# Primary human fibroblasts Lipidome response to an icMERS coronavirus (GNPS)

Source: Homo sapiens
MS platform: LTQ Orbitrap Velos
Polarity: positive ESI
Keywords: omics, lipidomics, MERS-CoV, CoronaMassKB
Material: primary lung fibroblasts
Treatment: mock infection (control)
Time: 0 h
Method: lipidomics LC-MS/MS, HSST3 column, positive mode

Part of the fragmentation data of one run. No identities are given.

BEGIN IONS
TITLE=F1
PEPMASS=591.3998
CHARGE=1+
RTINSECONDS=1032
255.211 59
256.273 8
315.750 2
323.334 2
337.844 2
398.902 3
425.682 2
443.382 2
451.402 2
462.424 2
464.824 2
478.698 2
479.477 2
487.119 2
499.434 3
531.322 2
532.533 3
533.458 6
534.386 47
546.334 3
549.422 3
557.436 3
560.472 3
574.568 15
575.472 48
576.165 3
581.279 3
584.031 100
END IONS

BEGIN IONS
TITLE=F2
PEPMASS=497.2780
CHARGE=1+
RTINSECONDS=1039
183.913 2
255.165 1
291.309 1
321.242 1
353.330 1
365.298 1
385.215 1
407.437 1
409.363 2
423.376 2
437.351 4
438.419 1
439.396 2
441.257 100
442.211 4
450.553 1
451.410 2
461.544 1
465.170 3
478.435 3
479.423 32
480.435 26
489.008 1
END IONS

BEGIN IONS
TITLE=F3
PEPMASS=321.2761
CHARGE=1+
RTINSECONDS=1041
109.075 5
137.071 4
149.184 6
163.125 4
177.141 3
191.240 3
193.198 4
195.217 5
205.163 5
209.154 100
211.120 3
215.085 3
219.109 4
221.228 3
233.289 3
235.253 3
237.237 4
251.266 4
261.166 3
263.305 8
265.261 7
275.341 5
277.261 4
279.129 3
285.246 12
293.261 3
303.308 71
304.300 4
END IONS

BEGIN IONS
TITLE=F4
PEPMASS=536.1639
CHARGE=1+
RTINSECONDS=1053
102.067 2
124.081 1
133.086 10
147.065 3
149.045 52
167.055 15
177.112 3
184.073 5
221.084 11
223.063 10
225.042 4
239.092 6
239.112 2
241.122 1
281.050 63
283.030 1
297.082 1
299.061 100
320.919 1
326.965 5
341.017 9
344.976 21
355.069 3
359.028 16
415.036 45
417.856 3
476.868 3
503.107 3
END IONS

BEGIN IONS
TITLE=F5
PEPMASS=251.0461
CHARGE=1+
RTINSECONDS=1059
109.063 6
121.088 4
123.099 11
133.095 3
137.127 3
149.087 5
151.199 7
153.135 3
163.173 6
166.187 3
167.199 6
175.045 8
177.196 3
179.199 2
181.235 4
187.169 3
191.100 9
193.099 9
193.887 4
195.086 8
205.145 9
207.205 4
209.179 8
215.113 10
223.041 6
232.221 5
233.157 100
234.047 5
END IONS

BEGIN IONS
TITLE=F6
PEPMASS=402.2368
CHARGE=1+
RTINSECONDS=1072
267.229 4
276.230 3
277.254 3
283.280 6
286.344 3
300.202 3
304.262 4
318.164 100
325.251 7
328.277 6
331.266 4
339.353 8
341.331 3
342.316 3
343.424 7
344.358 7
345.289 3
346.351 5
357.311 7
365.359 5
366.330 8
367.250 11
373.407 8
374.320 7
383.390 26
384.304 69
385.248 50
385.949 4
END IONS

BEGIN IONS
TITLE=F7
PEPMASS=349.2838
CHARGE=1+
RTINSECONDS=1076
109.119 10
119.140 5
123.118 9
125.057 8
133.177 5
137.081 7
149.140 13
151.184 9
165.208 4
167.189 6
175.227 4
179.180 6
181.156 7
191.203 15
195.100 7
219.252 6
233.162 15
237.228 5
285.316 8
289.220 7
291.216 13
293.313 5
303.314 15
313.323 14
317.257 5
321.260 5
331.285 100
332.283 6
END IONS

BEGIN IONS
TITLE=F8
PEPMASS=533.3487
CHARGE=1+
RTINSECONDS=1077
299.325 10
362.691 8
369.416 9
382.311 7
392.366 8
403.254 16
414.337 7
421.356 13
427.317 6
436.665 7
444.857 11
457.432 25
470.501 7
471.508 9
473.360 29
474.407 6
475.396 32
477.381 58
480.439 7
487.500 14
488.485 7
489.396 12
497.488 31
501.448 14
503.343 8
514.573 22
515.452 100
516.410 75
END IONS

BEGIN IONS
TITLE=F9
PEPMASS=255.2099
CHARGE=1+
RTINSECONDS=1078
81.077 3
95.130 2
111.133 4
119.077 6
123.138 6
131.055 13
133.117 4
137.146 6
143.048 3
145.124 27
147.116 7
149.135 2
153.192 2
157.107 11
159.108 13
171.143 15
173.155 11
185.113 24
187.222 4
195.129 8
197.214 2
199.175 100
209.184 5
213.194 17
219.177 8
223.252 3
227.205 15
237.212 37
END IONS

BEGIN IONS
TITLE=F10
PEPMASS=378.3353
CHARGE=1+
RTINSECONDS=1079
88.095 100
97.064 2
99.061 3
111.113 4
123.052 3
157.005 2
238.143 2
252.079 2
266.263 2
273.136 5
274.092 2
280.177 3
291.222 4
315.315 3
318.334 4
319.399 2
320.270 2
332.272 1
333.356 3
336.302 3
342.309 4
343.162 4
346.324 2
348.179 2
350.403 2
360.295 33
361.285 17
363.267 3
END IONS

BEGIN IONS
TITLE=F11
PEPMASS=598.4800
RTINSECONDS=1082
184.028 63
255.253 12
291.307 13
339.264 6
359.290 6
460.544 27
466.328 6
467.297 8
478.409 7
485.024 8
486.323 12
487.459 34
535.232 17
538.581 19
539.408 6
540.475 13
541.413 17
542.239 28
543.232 27
552.576 13
553.423 6
557.523 13
562.559 12
563.508 6
567.598 7
580.414 41
581.518 100
589.127 6
END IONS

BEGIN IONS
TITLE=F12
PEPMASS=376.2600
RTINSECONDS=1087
123.144 5
138.102 4
169.120 4
213.141 5
215.212 4
271.227 4
274.184 6
275.246 4
278.270 3
292.240 10
293.171 42
298.319 4
302.152 16
305.992 5
313.245 9
316.229 6
317.148 4
320.315 10
330.175 5
331.248 8
334.391 5
335.246 4
340.363 6
341.249 16
348.417 5
357.652 9
358.325 100
359.228 43
END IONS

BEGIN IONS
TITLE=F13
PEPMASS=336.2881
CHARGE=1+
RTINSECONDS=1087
95.085 4
105.033 3
107.085 3
109.101 9
111.116 3
119.086 3
121.101 4
123.080 4
123.116 6
127.111 3
135.116 3
136.076 5
137.096 4
137.133 3
145.100 3
147.116 23
159.116 3
161.129 3
164.106 4
167.143 7
245.227 4
255.210 8
273.220 17
318.204 5
318.243 6
318.275 5
319.299 3
336.286 100
END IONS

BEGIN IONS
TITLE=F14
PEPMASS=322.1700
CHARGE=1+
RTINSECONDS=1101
121.127 4
139.100 4
179.159 7
195.094 4
209.195 16
219.181 4
220.214 6
221.166 5
237.199 6
239.239 8
252.143 7
261.219 5
263.202 21
264.227 8
265.097 100
266.243 14
275.235 5
276.261 6
277.269 4
279.163 10
280.276 5
287.273 7
294.292 6
303.260 54
304.274 60
305.251 23
308.168 17
322.170 56
END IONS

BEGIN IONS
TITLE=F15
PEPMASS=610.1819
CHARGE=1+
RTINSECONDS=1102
91.057 2
147.065 3
149.044 47
167.055 13
184.073 2
221.084 52
225.042 7
227.199 1
239.094 32
253.214 1
266.998 13
268.978 4
281.050 32
283.029 1
285.009 97
299.061 49
326.965 3
339.036 3
341.017 2
344.975 16
355.069 100
359.027 3
373.079 2
400.983 25
415.035 8
418.994 17
471.362 1
472.368 2
END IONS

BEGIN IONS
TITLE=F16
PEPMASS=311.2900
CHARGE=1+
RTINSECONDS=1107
95.118 19
109.119 43
111.120 11
123.095 30
125.113 11
127.153 13
135.042 6
137.129 24
149.167 11
151.147 100
163.160 5
165.190 39
167.199 4
169.182 4
177.191 10
179.188 19
191.214 26
193.205 8
205.254 16
219.256 7
233.248 22
249.302 11
251.269 8
255.190 4
267.279 6
275.298 75
276.129 4
293.304 52
END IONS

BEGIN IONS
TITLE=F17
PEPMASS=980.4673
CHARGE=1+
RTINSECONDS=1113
227.008 10
309.317 5
429.216 6
493.289 100
511.223 31
625.514 3
700.481 4
737.534 5
746.028 6
764.658 4
777.478 92
795.475 65
837.060 3
842.207 7
846.346 3
849.006 3
893.506 3
895.562 6
903.418 3
921.050 4
928.312 4
942.284 11
944.665 3
945.596 5
961.766 6
962.774 16
963.749 6
964.417 6
END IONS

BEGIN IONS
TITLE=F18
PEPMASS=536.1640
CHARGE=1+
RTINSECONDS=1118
147.065 4
149.045 52
167.055 15
184.073 2
221.084 11
223.063 10
225.042 4
239.095 6
255.231 1
281.050 64
297.081 2
299.061 100
326.965 5
341.017 9
344.975 20
355.069 2
359.028 16
415.035 45
417.855 1
476.871 2
503.105 3
END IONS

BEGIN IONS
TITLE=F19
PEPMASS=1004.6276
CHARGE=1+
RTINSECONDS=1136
99.044 3
103.039 39
111.044 2
115.075 12
129.090 1
133.085 2
147.064 2
155.069 1
255.231 100
269.246 2
END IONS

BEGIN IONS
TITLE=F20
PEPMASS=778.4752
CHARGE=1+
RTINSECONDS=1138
156.979 90
229.220 16
231.119 8
271.132 100
277.316 7
381.339 5
385.303 18
399.372 6
403.280 6
457.437 11
499.366 8
511.499 28
569.402 15
573.356 6
592.555 9
593.668 37
595.877 5
615.526 7
666.559 5
687.520 8
720.728 5
727.894 10
728.894 11
729.519 88
742.665 6
759.908 7
760.707 25
761.696 76
END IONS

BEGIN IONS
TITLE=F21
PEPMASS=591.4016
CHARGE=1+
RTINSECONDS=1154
281.282 2
309.256 2
451.497 1
478.482 2
479.466 3
503.409 1
517.384 1
531.180 4
533.354 100
534.210 2
535.292 2
555.477 2
556.430 1
559.254 2
566.910 1
573.491 12
574.423 24
575.785 1
580.145 2
END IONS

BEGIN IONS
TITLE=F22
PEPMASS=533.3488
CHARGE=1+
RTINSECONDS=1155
255.257 12
269.316 7
333.033 5
361.310 4
391.455 11
392.327 100
393.327 6
420.461 7
421.436 13
445.446 10
449.437 5
453.395 5
457.364 6
459.466 7
462.568 4
473.558 13
474.536 5
475.402 16
477.338 9
489.495 6
497.579 12
498.372 6
501.572 4
509.220 5
514.485 17
515.418 84
516.466 44
524.895 36
END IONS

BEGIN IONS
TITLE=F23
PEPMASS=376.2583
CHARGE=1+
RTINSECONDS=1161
109.108 4
123.118 6
137.049 4
149.123 6
157.099 4
163.176 3
207.207 4
209.125 5
215.021 3
217.145 4
236.228 4
250.226 4
275.325 4
285.206 4
292.311 6
293.226 22
302.257 10
313.310 4
316.290 5
318.256 4
320.354 10
330.390 6
341.268 17
344.333 4
348.418 21
357.340 6
358.340 100
359.264 34
END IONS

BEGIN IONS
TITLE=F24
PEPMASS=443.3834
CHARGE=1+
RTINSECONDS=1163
117.117 6
255.173 6
267.217 7
281.260 7
287.297 6
299.140 14
300.224 17
311.213 5
317.284 7
321.352 5
341.323 8
355.246 6
359.265 13
369.173 11
380.436 6
383.361 13
385.450 14
387.329 25
397.396 12
398.389 13
399.381 12
407.398 18
408.370 5
411.314 7
425.375 100
426.337 40
434.435 5
435.037 6
END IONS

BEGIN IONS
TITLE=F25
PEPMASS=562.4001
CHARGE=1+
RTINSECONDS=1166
318.314 6
357.003 6
413.356 8
418.332 11
419.335 6
430.205 7
450.467 19
462.407 8
475.415 17
476.436 10
485.247 9
486.293 8
499.301 11
502.529 12
503.434 11
504.503 17
513.375 6
516.496 9
517.399 6
521.426 6
526.421 9
527.461 15
530.525 7
543.508 25
544.460 100
545.415 79
551.042 13
553.897 11
END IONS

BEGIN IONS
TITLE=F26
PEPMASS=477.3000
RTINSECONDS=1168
102.127 100
109.101 3
123.080 4
145.126 2
145.176 2
149.059 6
149.096 3
155.010 3
155.109 2
279.695 3
286.748 2
296.130 2
307.103 4
308.112 7
309.114 6
339.329 2
363.173 5
364.174 29
365.178 47
389.331 3
415.387 3
420.230 3
421.178 4
421.241 14
433.230 6
434.235 18
459.337 4
459.390 6
END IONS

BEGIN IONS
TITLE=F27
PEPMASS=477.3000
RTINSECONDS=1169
363.166 2
364.199 7
365.223 11
415.372 1
420.317 36
421.265 100
422.323 2
458.432 1
459.392 5
460.303 2
END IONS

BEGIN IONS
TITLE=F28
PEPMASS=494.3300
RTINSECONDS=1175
209.081 3
269.247 4
345.320 4
346.301 14
377.396 2
382.252 3
405.389 1
407.255 1
409.443 1
417.480 1
420.215 2
431.407 3
433.347 1
434.377 3
435.436 2
436.364 5
437.234 1
438.368 2
448.177 2
449.390 5
450.306 2
458.355 2
459.275 6
462.401 2
464.457 1
476.435 25
477.347 100
478.530 1
END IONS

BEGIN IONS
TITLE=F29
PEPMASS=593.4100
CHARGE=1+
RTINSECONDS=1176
255.238 5
309.268 4
477.307 4
480.416 5
481.557 5
492.286 4
493.380 4
505.350 6
517.607 3
519.470 7
531.522 4
532.783 4
533.451 13
534.490 14
535.413 100
537.297 10
547.531 5
549.301 7
555.397 3
557.678 4
558.492 5
561.529 7
565.182 6
575.466 52
576.404 37
582.320 5
584.927 19
585.580 4
END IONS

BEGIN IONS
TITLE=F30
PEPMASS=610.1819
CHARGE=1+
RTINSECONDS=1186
133.086 1
147.065 1
149.044 20
167.055 6
184.073 6
221.084 28
225.042 3
239.094 18
266.998 5
268.977 1
281.050 15
285.009 36
299.061 24
326.964 1
339.037 1
344.975 6
355.069 100
359.027 2
373.080 2
400.983 13
415.035 10
418.994 8
489.054 1
END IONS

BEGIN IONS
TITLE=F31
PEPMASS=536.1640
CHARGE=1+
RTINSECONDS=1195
147.065 3
149.044 56
167.055 15
221.084 11
223.063 10
225.042 4
237.091 1
239.093 6
281.050 61
283.030 1
297.082 1
299.061 100
326.965 6
341.017 8
344.975 24
355.069 3
359.027 15
399.003 1
415.035 38
417.855 2
476.868 1
503.105 1
END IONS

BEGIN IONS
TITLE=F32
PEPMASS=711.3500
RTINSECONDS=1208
102.127 2
103.039 3
117.054 4
133.085 7
140.143 2
168.140 2
175.799 2
177.111 3
184.073 9
196.871 2
245.161 2
255.231 33
255.786 2
256.235 10
282.251 2
283.263 7
284.267 3
338.244 2
369.183 6
370.133 2
426.659 3
443.236 4
461.418 2
539.308 2
597.235 11
635.694 2
653.298 100
678.408 24
END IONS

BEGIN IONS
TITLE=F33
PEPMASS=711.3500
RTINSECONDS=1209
255.185 6
283.266 3
371.265 1
526.901 2
566.438 5
591.641 1
598.703 3
599.673 2
613.669 2
617.578 2
624.467 2
635.478 3
637.627 1
647.598 3
650.559 2
651.506 5
653.340 100
654.024 6
655.415 3
665.542 2
675.709 2
678.548 11
679.619 5
692.558 3
693.622 23
694.544 5
702.472 9
703.320 1
END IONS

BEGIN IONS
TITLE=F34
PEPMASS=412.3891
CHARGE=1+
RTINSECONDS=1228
87.045 3
183.069 4
269.132 49
282.234 3
285.024 3
289.220 3
290.182 8
314.359 5
324.375 5
335.269 3
339.159 3
348.320 58
349.421 31
352.253 12
353.269 5
354.424 6
364.426 5
366.406 12
367.348 10
368.340 4
369.413 3
370.346 4
376.370 5
377.419 10
380.402 4
394.417 66
395.318 100
396.265 4
END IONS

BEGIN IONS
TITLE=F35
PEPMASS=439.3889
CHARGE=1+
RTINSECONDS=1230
149.095 3
151.192 5
241.264 3
271.229 3
281.250 4
285.291 3
291.286 3
293.216 5
299.156 4
309.194 3
317.257 7
319.172 3
323.318 3
335.413 3
337.334 6
339.340 3
351.364 16
365.351 8
379.301 22
381.400 8
383.217 31
395.351 6
403.423 13
404.437 3
407.312 8
411.383 4
421.360 100
422.466 35
END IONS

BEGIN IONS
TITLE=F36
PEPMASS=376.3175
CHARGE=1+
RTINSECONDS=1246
95.084 3
99.050 5
111.088 3
113.051 6
157.203 5
209.193 3
231.164 3
233.291 4
246.155 4
247.289 3
270.311 3
278.271 4
289.352 3
291.228 3
292.323 8
293.294 29
302.306 12
316.329 15
321.239 3
331.290 5
334.688 12
335.367 7
340.310 6
341.227 16
348.288 9
358.311 100
359.278 50
360.214 4
END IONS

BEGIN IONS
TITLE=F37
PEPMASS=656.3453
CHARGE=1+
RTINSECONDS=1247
243.219 4
255.273 3
269.237 5
415.038 4
457.306 8
462.822 3
463.499 3
515.500 4
541.579 4
544.443 3
570.836 3
580.865 4
581.482 6
593.345 2
595.840 3
596.711 3
597.593 4
598.626 8
599.580 5
600.346 11
607.299 6
611.565 9
620.634 3
621.538 8
624.521 4
637.542 3
638.610 25
639.521 100
END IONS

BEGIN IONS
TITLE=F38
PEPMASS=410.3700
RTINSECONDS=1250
210.133 4
251.195 6
278.126 5
280.117 10
281.206 5
282.325 8
298.346 5
308.343 7
336.346 8
337.319 5
350.355 15
351.297 7
352.318 78
353.183 6
354.371 11
364.372 7
365.372 9
366.259 5
369.228 6
374.365 15
375.441 8
378.251 7
379.326 5
382.405 6
391.385 19
392.311 100
393.309 33
401.441 5
END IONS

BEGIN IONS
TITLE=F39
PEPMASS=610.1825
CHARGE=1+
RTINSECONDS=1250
133.086 1
149.045 18
167.055 4
184.073 1
221.084 26
225.042 3
239.094 16
266.998 4
281.050 13
285.009 31
299.061 22
309.278 2
326.964 1
339.037 1
344.975 6
355.069 100
359.027 2
373.079 1
400.984 12
415.035 10
418.994 8
442.305 1
489.055 2
526.363 11
END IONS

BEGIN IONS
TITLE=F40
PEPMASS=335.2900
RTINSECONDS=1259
95.116 7
109.065 8
123.106 11
137.138 8
149.095 5
151.151 8
161.173 5
163.190 3
175.178 3
179.192 9
187.219 3
191.153 4
193.239 5
195.173 5
207.163 5
209.164 6
221.215 5
223.179 5
233.264 4
237.231 7
251.305 8
265.273 9
275.332 3
277.306 4
279.268 8
293.354 3
317.334 100
318.265 7
END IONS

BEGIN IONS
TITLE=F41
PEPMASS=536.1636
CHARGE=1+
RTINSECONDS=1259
116.107 9
117.110 1
123.117 2
147.065 4
149.045 51
167.055 13
184.073 2
221.084 9
223.063 10
225.042 3
227.200 2
239.094 6
281.050 61
283.031 1
297.082 2
299.061 100
326.965 6
341.017 8
344.976 20
355.069 2
359.028 16
415.035 46
417.857 2
476.869 2
503.107 2
END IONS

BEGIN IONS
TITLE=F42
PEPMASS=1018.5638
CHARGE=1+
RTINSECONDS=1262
270.839 17
549.414 49
581.514 27
615.534 16
641.378 19
657.131 18
692.419 18
751.208 18
777.557 88
833.579 100
836.874 16
845.587 20
863.678 18
864.761 44
880.921 17
891.583 21
906.689 21
912.909 16
916.542 26
931.718 18
951.100 16
956.199 26
974.646 19
975.370 19
982.557 28
986.674 21
1000.644 67
1001.805 51
END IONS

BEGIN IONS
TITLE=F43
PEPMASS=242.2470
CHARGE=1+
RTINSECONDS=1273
97.057 4
100.112 9
109.058 8
110.009 5
114.143 5
130.108 4
141.105 5
144.177 6
149.171 4
156.087 8
157.189 5
160.173 4
171.130 7
174.193 4
179.010 2
182.171 9
186.154 17
189.224 10
196.133 15
197.817 5
199.081 2
200.160 25
207.190 32
210.089 4
214.092 5
224.145 100
225.205 65
227.161 8
END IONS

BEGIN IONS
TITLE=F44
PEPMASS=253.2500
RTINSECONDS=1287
71.105 3
81.109 6
95.110 10
97.110 8
109.135 12
123.111 16
125.103 3
127.109 3
136.989 11
139.050 5
151.096 8
153.124 3
155.154 2
165.159 7
175.199 4
179.153 8
181.217 4
189.147 4
193.143 11
195.154 7
197.208 20
207.215 11
211.207 5
217.228 17
225.261 3
226.276 4
235.160 100
236.048 3
END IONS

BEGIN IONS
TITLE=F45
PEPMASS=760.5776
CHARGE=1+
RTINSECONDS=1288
97.101 2
111.117 2
117.091 6
124.999 2
131.070 3
133.085 43
149.044 2
175.096 1
177.112 10
184.073 100
283.262 6
299.061 2
END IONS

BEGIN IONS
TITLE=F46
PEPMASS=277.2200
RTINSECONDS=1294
109.073 6
111.123 21
133.139 2
135.068 32
137.121 16
146.133 28
146.956 4
149.087 32
151.065 30
161.198 29
163.137 14
165.091 35
175.140 51
179.111 9
181.174 4
189.124 10
191.178 3
203.147 58
205.261 5
217.191 3
219.162 8
221.152 12
231.276 7
233.169 2
235.232 6
241.157 3
259.228 100
260.107 7
END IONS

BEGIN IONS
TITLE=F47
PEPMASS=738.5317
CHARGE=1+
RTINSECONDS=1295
283.257 5
289.307 1
305.307 1
307.278 45
309.326 1
333.321 2
395.368 1
439.432 2
575.438 2
615.537 1
633.792 1
647.523 3
677.639 2
678.600 1
689.470 16
703.721 1
720.735 9
721.620 100
722.358 4
730.232 2
END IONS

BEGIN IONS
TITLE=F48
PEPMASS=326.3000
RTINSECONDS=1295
95.085 3
97.101 2
109.101 3
111.117 1
123.116 2
137.132 1
186.148 2
197.189 1
214.086 1
267.267 5
268.299 1
280.299 2
284.295 3
298.310 100
308.294 2
326.304 41
END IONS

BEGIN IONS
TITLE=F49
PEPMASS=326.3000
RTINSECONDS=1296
186.116 2
252.256 1
266.291 2
268.268 4
284.297 2
290.235 3
291.318 3
296.362 1
298.308 100
299.025 5
308.253 17
309.336 14
END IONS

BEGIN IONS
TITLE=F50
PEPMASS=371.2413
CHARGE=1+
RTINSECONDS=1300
83.030 60
85.069 68
129.029 16
137.073 10
146.972 13
155.113 42
185.214 22
203.157 9
241.156 21
248.161 12
249.105 16
259.164 54
269.159 31
271.161 10
283.258 9
287.211 55
297.264 8
311.039 14
315.254 36
325.264 18
326.395 13
327.304 8
329.314 8
335.356 13
343.348 8
353.305 87
354.275 21
355.098 100
END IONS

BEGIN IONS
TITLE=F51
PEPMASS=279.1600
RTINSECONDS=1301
137.109 1
148.983 18
163.122 1
167.083 1
203.249 2
205.051 100
209.046 1
219.188 1
221.251 2
223.172 1
233.187 1
243.248 3
261.238 16
END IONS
